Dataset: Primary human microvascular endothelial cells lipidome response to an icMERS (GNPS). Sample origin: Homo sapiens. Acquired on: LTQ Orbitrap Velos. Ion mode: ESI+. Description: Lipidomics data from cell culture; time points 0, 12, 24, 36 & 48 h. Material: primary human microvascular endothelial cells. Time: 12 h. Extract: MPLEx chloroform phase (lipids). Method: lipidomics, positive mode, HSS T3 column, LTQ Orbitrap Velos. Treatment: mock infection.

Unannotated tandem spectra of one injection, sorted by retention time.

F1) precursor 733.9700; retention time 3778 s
184.0473 100, 715.7124 19, 592.6068 9, 675.6949 6, 716.6518 5, 677.6535 4, 185.0787 4, 673.7340 4, 697.7892 3, 645.6254 3, 496.2816 3, 659.7891 3, 687.7728 2

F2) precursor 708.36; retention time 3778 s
184.0724 100, 551.3269 40, 495.2628 27, 185.0758 22, 607.3879 18, 186.0766 10, 352.2859 6, 255.1217 4, 123.1162 4, 124.9988 4, 335.6886 3, 268.1859 3, 255.1967 3, 345.3661 3, 534.1908 3, 255.7191 3, 226.1409 3, 200.8067 3, 105.0707 3

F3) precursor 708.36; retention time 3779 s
663.4779 100, 690.7078 38, 689.8291 18, 691.6721 17, 184.1368 17, 351.4043 16, 673.7415 15, 340.1646 6, 652.6194 6, 333.3842 6, 607.5450 6, 185.0808 6, 648.4720 5, 672.7740 5, 567.7837 4, 650.7818 4, 645.9408 4, 676.6873 3, 429.3086 3, 352.3745 3, 524.5628 3, 452.4746 3, 451.5522 3, 655.8050 3, 651.6272 3, 519.5511 2, 494.5207 2, 339.3463 2, 255.2321 2, 678.6394 2, 350.2227 2, 649.7709 2, 575.6712 2, 660.9362 2, 629.6885 2, 269.2910 2

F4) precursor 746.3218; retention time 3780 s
605.6061 100, 184.0464 61, 727.7585 13, 728.7335 7, 604.7274 5, 364.2294 3, 379.3151 3, 365.2851 2, 393.4156 2, 729.6586 2

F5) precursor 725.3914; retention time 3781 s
351.3724 100, 708.4225 54, 340.0561 23, 333.3853 22, 707.4030 9

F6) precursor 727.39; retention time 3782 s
710.3998 100, 351.4104 88, 353.4109 61, 352.3850 41, 709.7274 23, 342.0234 15, 340.0440 10, 708.4495 6, 137.1600 5, 340.9795 3, 194.2175 2

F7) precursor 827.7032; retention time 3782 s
184.0767 100, 686.6646 28, 809.7208 19, 185.0329 4, 685.8218 2

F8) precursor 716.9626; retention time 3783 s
698.8179 100, 699.7860 94, 661.6667 36, 657.7092 15, 658.8182 14, 660.6403 14, 184.1576 14, 609.4549 14, 575.6322 12, 671.8189 12, 656.7710 12, 681.7881 12, 642.8102 10, 680.7519 9, 629.7626 9, 628.4958 9, 601.6244 8, 585.4844 7, 610.3257 7, 659.7083 7, 385.0995 6, 576.6254 6, 604.9315 6, 447.4099 5, 684.8139 5, 640.5628 5, 591.6091 5, 639.5114 4, 587.6114 4, 627.2508 4, 265.3109 4, 700.7298 4, 685.7349 4, 502.3305 4, 588.7244 4, 558.4954 4

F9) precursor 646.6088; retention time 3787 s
629.6948 100, 591.4407 8, 555.6189 6, 630.6801 5, 573.6554 4, 611.6937 4, 601.7282 3, 365.3770 2

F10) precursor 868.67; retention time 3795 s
184.0425 100, 683.6461 61, 850.9123 6, 825.8224 5, 781.6487 3, 809.7635 3, 851.7844 3, 661.6743 2, 849.9395 2

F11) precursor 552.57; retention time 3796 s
535.5360 100, 534.6559 47, 496.3051 19, 517.5364 16, 296.2823 9, 533.9882 5, 494.5322 5, 495.3525 4, 297.2749 4, 268.2831 3, 367.4373 3, 395.4435 3, 353.3965 3, 325.3322 3, 339.2643 3, 269.3209 2, 284.3456 2, 285.3179 2, 270.3076 2, 409.4255 2, 381.4435 2, 518.6628 2, 267.2146 2, 452.5082 2, 286.3271 2

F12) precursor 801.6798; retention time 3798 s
184.0164 100, 783.6729 21, 660.6212 21, 659.8126 2

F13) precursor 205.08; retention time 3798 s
91.1158 100

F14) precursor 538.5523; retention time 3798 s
520.5410 100, 239.2354 70, 267.2669 55, 300.3247 25, 123.1165 21, 272.2938 21, 464.5145 20, 109.1000 19, 254.2825 18, 282.3152 16, 111.1166 13, 366.4020 13, 301.0587 12, 417.0345 12, 95.0849 12, 281.0494 11, 283.0447 11, 298.3097 10, 192.9034 8, 426.0506 8, 290.1822 8, 282.2797 8, 471.5038 7, 282.0495 7, 142.1219 7, 422.4576 7, 194.8072 7, 279.7433 7, 280.3055 7, 456.0860 6, 482.1816 6

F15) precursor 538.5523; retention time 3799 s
503.5282 100, 521.4733 60, 520.5257 42, 485.5793 9, 167.1634 7, 267.2360 6, 123.0907 5, 239.1550 4, 504.9105 4, 300.3373 4, 510.5134 3, 478.5561 3, 191.2246 2

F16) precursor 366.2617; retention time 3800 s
366.2643 100, 197.0591 51, 321.2943 41, 95.0849 35, 96.0877 33, 109.1003 31, 253.2438 27, 153.9089 22, 99.8652 20, 170.7878 20

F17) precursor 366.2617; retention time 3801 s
348.3752 100, 349.3150 82, 331.3820 21, 322.2440 20, 254.1753 19, 311.3159 19, 226.1247 16, 274.3058 15, 282.3232 15, 171.1895 13, 308.3704 13, 321.2559 12, 330.3800 11, 306.2611 11, 320.2082 11, 109.1331 10, 125.1595 10, 310.2625 9, 123.1474 9, 305.1649 8, 319.2869 7, 135.1387 7, 198.1307 7, 203.2040 6, 347.6930 6, 106.1366 5, 266.2414 5, 302.2653 5, 210.1773 5, 292.3532 5, 312.9256 5, 357.7954 5, 247.0030 4, 195.1890 4, 197.0753 4, 303.2491 4

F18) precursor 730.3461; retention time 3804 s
392.2475 100, 712.7018 82, 364.2239 71, 711.7665 52, 339.2793 22, 367.3508 21, 418.3739 12, 672.6565 9, 476.4457 9, 713.6900 8, 589.5931 8, 674.5895 8, 670.6812 7, 426.4827 7, 184.0675 6, 390.3146 6, 671.7178 6, 420.2612 6, 475.1561 6, 694.6749 6, 673.5964 5, 446.4089 5, 447.5256 4, 693.8676 4, 683.6422 4, 309.2886 4, 404.3842 4, 419.4045 4, 585.4601 3, 297.2455 3, 391.4280 3, 544.6010 3, 395.3686 3, 417.2596 3, 695.5247 3, 684.6711 3

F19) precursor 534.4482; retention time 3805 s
516.5582 100, 517.5674 20, 502.5107 10, 436.4071 8, 268.2473 6, 324.4026 6, 492.6747 6, 282.2766 5, 450.5345 5, 474.5579 5, 488.5352 4, 351.3686 4, 504.7127 4, 422.4987 4, 506.5750 4, 111.0974 4, 253.2186 4, 337.4073 4, 366.4093 4, 123.1353 4, 281.3003 4, 365.4429 3, 310.2792 3, 407.6800 3, 239.1547 3, 197.2321 3, 418.4078 3, 479.3737 3, 458.4902 3, 499.5027 3, 449.3523 3, 141.1550 3, 212.2604 3, 179.1851 3, 125.1602 3, 460.6936 3

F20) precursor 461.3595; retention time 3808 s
289.1990 100, 303.1961 97, 141.0793 85, 155.1513 69, 99.1112 53, 307.1849 47, 85.0964 38, 321.2583 34, 443.4674 26, 83.0827 15, 149.0535 11, 288.2896 11, 442.7367 6, 97.1064 5, 444.4108 4, 167.0649 3, 433.3752 3, 377.2817 3, 123.1394 3, 109.1263 3, 191.2427 3, 233.2885 2, 405.3353 2, 137.1193 2

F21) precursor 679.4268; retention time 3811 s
623.3639 100, 567.2550 25, 661.6656 12, 662.6332 4, 660.6260 3, 621.9818 3

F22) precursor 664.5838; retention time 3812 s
608.4678 100, 647.6247 99, 629.6337 36, 341.3553 21, 363.3341 17, 646.6848 13, 607.5308 13, 552.3799 12, 289.2675 5, 551.3884 3, 606.7872 3, 617.7349 2

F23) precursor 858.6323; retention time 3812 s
385.2720 100, 474.3686 31, 184.0725 21, 376.3921 20, 91.0535 9, 93.0691 8, 119.0850 8, 131.0849 7, 95.0848 6, 105.0692 6, 107.0849 5, 145.1005 5, 133.1006 5, 121.1005 4, 117.0692 4, 147.1162 4, 159.1162 4, 109.1007 3, 157.1004 3, 394.4022 3, 143.0847 3, 173.1317 3, 171.1160 2, 185.0762 2, 129.0692 2, 135.1163 2, 161.1315 2

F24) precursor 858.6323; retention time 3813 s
474.3741 100, 385.3073 18, 840.6857 14, 717.6303 3, 475.1367 3

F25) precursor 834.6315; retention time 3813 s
389.3031 100, 184.0725 56, 348.3608 48, 446.3371 29, 95.0848 24, 93.0691 23, 121.1005 23, 91.0535 19, 107.0849 19, 119.0849 18, 105.0692 17, 133.1006 14, 109.1005 13, 135.1163 12, 131.0849 10, 147.1162 9, 145.1005 7, 443.3494 7, 117.0693 6, 123.1160 6, 747.4852 6, 294.3145 5, 366.3728 5, 161.1319 5, 149.1317 5, 159.1161 5, 124.9991 4, 203.1782 4, 97.1004 4, 171.1158 4, 173.1321 3, 137.1321 3, 392.2891 3, 363.2872 3, 185.1316 3, 185.0759 3

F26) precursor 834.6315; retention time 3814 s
446.3221 100, 389.2966 26, 816.6858 17, 392.2901 8, 693.6421 5, 472.3494 4, 443.3350 4, 444.3782 3, 446.9521 3, 474.4078 3, 418.3346 3

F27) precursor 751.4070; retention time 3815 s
734.2584 100, 339.9379 11, 732.8869 10, 377.3494 9, 390.4138 8, 184.0198 7, 622.2842 7, 364.2551 6, 608.3091 6, 580.1207 6, 391.2734 6, 695.6081 5, 650.2308 5, 594.2908 5, 552.2053 5, 566.1000 5, 664.3932 4, 538.1491 4, 365.2541 3, 636.3593 3, 524.2031 2, 387.2770 2, 388.3068 2

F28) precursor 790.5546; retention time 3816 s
184.0724 100, 185.0760 12, 605.5473 12, 322.3452 5, 186.0767 4, 124.9992 3

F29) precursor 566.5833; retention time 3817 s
267.2673 100, 566.5848 38, 548.5745 30, 312.3250 15, 298.3093 6, 280.2987 5, 300.3251 5, 294.3145 4, 295.2996 3, 296.2939 3

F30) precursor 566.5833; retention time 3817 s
267.2612 100, 548.6259 52, 312.3451 17, 300.3347 17, 298.3149 14, 549.5835 7, 295.3194 4, 294.3111 3, 282.2915 3, 280.3206 2
